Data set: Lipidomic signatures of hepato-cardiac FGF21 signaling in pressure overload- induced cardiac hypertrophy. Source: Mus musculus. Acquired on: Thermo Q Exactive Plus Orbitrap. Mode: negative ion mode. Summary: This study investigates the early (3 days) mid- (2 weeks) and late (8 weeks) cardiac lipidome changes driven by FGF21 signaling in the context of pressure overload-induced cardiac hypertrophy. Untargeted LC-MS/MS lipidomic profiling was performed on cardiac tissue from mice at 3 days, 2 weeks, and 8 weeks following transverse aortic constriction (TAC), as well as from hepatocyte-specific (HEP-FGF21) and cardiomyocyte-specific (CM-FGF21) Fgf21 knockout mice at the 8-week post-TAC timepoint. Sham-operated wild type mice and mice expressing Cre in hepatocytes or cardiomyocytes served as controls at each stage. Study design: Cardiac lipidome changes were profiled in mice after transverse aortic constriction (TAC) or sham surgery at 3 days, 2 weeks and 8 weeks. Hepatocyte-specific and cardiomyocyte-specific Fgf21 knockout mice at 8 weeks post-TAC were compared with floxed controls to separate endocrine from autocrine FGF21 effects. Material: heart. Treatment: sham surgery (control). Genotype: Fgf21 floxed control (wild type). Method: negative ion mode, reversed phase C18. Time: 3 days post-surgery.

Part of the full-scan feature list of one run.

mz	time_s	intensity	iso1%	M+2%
1073.742	819	1.6e5	-	-
726.582	819	1.2e5	57	-
262.995	819	9.7e4	-	-
198.864	819	9.4e4	-	-
207.004	819	6.9e4	-	-
921.517	820	1.8e5	63	-
872.513	820	1.7e5	-	-
871.664	820	1.7e5	-	-
682.600	820	1.3e5	63	-
716.561	820	9.0e4	-	-
212.997	820	8.7e4	-	-
505.012	820	7.6e4	-	-
840.575	820	7.6e4	-	-
894.624	820	7.3e4	-	-
818.630	821	2.5e5	42	-
220.887	821	1.9e5	-	-
319.003	821	9.0e4	-	-
385.011	821	7.8e4	-	-
467.034	821	6.9e4	-	-
1098.754	822	1.0e5	90	-
162.998	822	9.5e4	-	-
358.996	822	9.2e4	-	-
639.047	822	7.5e4	-	-
350.989	822	6.4e4	-	-
912.672	823	3.0e5	-	-
160.973	823	2.0e5	-	-
742.577	823	1.2e5	52	-
176.997	823	1.1e5	-	-
194.988	823	1.1e5	-	-
401.006	823	1.0e5	-	-
212.997	823	9.2e4	-	-
357.000	823	8.9e4	-	-
782.599	823	8.0e4	-	-
301.012	823	7.5e4	-	-
164.996	823	7.4e4	-	-
481.030	823	7.1e4	-	-
507.028	823	6.8e4	-	-
255.006	823	6.7e4	-	-
776.573	824	3.1e5	31	-
618.586	824	2.4e5	-	-
259.001	824	1.8e5	-	-
247.000	824	1.3e5	-	-
437.023	824	1.3e5	-	-
192.988	824	1.2e5	-	-
295.001	824	8.0e4	-	-
286.996	824	7.8e4	-	-
264.991	824	7.6e4	-	-
413.006	824	7.5e4	-	-
623.034	824	7.1e4	-	-
185.002	824	7.0e4	-	-
174.998	824	6.5e4	-	-
465.018	825	1.3e5	-	-
180.988	825	1.3e5	-	-
792.593	825	1.2e5	-	-
487.021	825	1.0e5	-	-
611.034	825	7.7e4	-	-
365.005	825	6.9e4	-	-
331.003	825	6.7e4	-	-
481.013	825	6.6e4	-	-
1004.727	825	1.5e5	-	-
373.011	825	1.4e5	-	-
948.673	825	9.2e4	-	-
289.012	825	7.3e4	-	-
539.035	825	7.0e4	-	-
503.016	825	6.9e4	-	-
241.010	826	1.6e5	-	-
236.995	826	6.7e4	-	-
353.025	827	8.8e4	-	-
785.645	828	2.6e5	80	-
946.692	828	1.6e5	57	-
276.992	828	1.1e5	-	-
207.138	828	8.2e4	-	-
1074.754	828	7.7e4	98	-
340.860	828	6.9e4	-	-
862.666	829	3.3e5	57	18
913.664	829	3.2e5	46	15
993.608	829	2.7e5	-	-
785.658	829	2.6e5	42	-
501.036	829	9.3e4	-	-
917.607	829	6.8e4	-	-
647.053	829	6.7e4	-	-
1024.740	830	3.1e5	58	17
824.620	830	1.9e5	51	-
848.640	830	9.8e4	57	-
696.508	830	9.3e4	-	-
783.611	830	8.9e4	-	-
395.015	830	7.2e4	-	-
194.923	830	6.8e4	-	-
598.517	830	6.8e4	-	-
451.003	830	6.6e4	-	-
583.534	830	6.5e4	-	-
874.656	830	1.8e5	40	-
766.567	831	2.7e5	-	-
1050.756	831	1.7e5	52	-
799.607	831	1.4e5	-	-
920.677	831	1.0e5	57	-
212.997	831	9.5e4	-	-
1190.771	831	8.8e4	-	-
1031.734	831	6.5e4	-	-
751.567	832	2.7e5	55	-
1056.744	832	1.3e5	79	-
200.939	832	1.1e5	-	-
860.619	833	1.7e5	-	-
695.505	833	1.6e5	-	-
367.021	833	7.0e4	-	-
1180.796	833	1.5e5	53	-
204.940	834	2.6e5	-	-
727.622	834	1.5e5	-	-
757.624	834	1.1e5	-	-
692.621	836	8.2e4	-	-
720.577	837	2.7e5	38	-
341.005	837	1.4e5	-	-
1215.784	837	9.9e4	65	-
764.573	837	9.4e4	-	-
245.895	837	9.1e4	-	-
399.027	837	7.1e4	-	-
786.603	838	1.3e5	57	-
271.001	838	6.9e4	-	-
1055.734	839	1.7e5	-	-
701.606	839	1.5e5	-	-
243.953	839	1.3e5	-	-
859.664	839	1.9e5	-	-
203.940	839	1.2e5	-	-
199.850	839	1.2e5	-	-
922.693	839	1.0e5	59	-
824.620	839	9.8e4	-	-
256.907	839	8.0e4	-	-
830.503	839	8.0e4	-	-
905.522	839	7.5e4	-	-
190.858	839	6.8e4	-	-
988.678	840	2.4e5	83	-
818.599	840	1.6e5	64	-
259.901	840	1.3e5	-	-
202.856	840	1.1e5	-	-
219.832	840	1.1e5	-	-
401.882	840	9.4e4	-	-
217.878	840	8.1e4	-	-
244.897	840	7.3e4	-	-
856.518	840	7.0e4	-	-
721.612	840	6.4e4	-	-
893.669	841	2.6e5	72	-
198.864	841	2.0e5	-	-
161.912	841	8.7e4	-	-
212.997	841	8.3e4	-	-
277.875	841	7.3e4	-	-
245.004	841	6.5e4	-	-
215.845	841	1.2e5	-	-
691.568	841	1.1e5	54	-
746.593	842	2.7e5	45	-
836.619	842	2.5e5	53	-
962.688	842	2.3e5	55	-
174.955	842	2.2e5	-	-
900.672	842	2.2e5	48	-
1018.743	842	1.8e5	63	-
790.589	842	1.6e5	-	-
670.573	842	1.3e5	-	-
732.525	842	1.2e5	-	-
193.086	842	6.9e4	-	-
639.029	842	6.8e4	-	-
595.023	842	6.5e4	-	-
243.899	843	2.5e5	-	-
427.021	843	7.0e4	-	-
885.708	844	3.2e5	43	-
220.887	844	2.6e5	-	-
732.593	845	1.6e5	41	-
1009.747	845	1.1e5	-	-
898.692	846	7.3e4	63	-
872.676	846	6.9e4	-	-
1463.959	846	6.6e4	95	-
799.673	847	2.8e5	76	-
1034.758	847	9.3e4	55	-
834.640	847	8.4e4	-	-
477.018	847	6.4e4	-	-
1000.739	847	2.4e5	59	32
800.665	847	2.0e5	-	-
543.047	847	7.5e4	-	-
340.860	847	7.5e4	-	-
591.028	847	7.2e4	-	-
862.656	848	2.6e5	63	-
799.662	848	2.4e5	-	-
455.014	848	1.1e5	-	-
423.008	848	9.7e4	-	-
435.008	848	7.9e4	-	-
413.026	848	7.6e4	-	-
513.036	848	6.7e4	-	-
1026.755	849	2.1e5	66	22
812.620	849	9.5e4	-	-
391.002	849	8.6e4	-	-
714.609	849	7.6e4	-	-
890.678	849	7.4e4	-	-
467.014	849	7.4e4	-	-
240.990	849	6.8e4	-	-
573.037	849	6.6e4	-	-
781.615	850	1.0e5	-	-
453.018	850	8.2e4	-	-
336.994	850	6.6e4	-	-
872.640	851	1.6e5	55	-
245.004	851	7.2e4	-	-
473.005	852	7.9e4	-	-
353.005	852	7.5e4	-	-
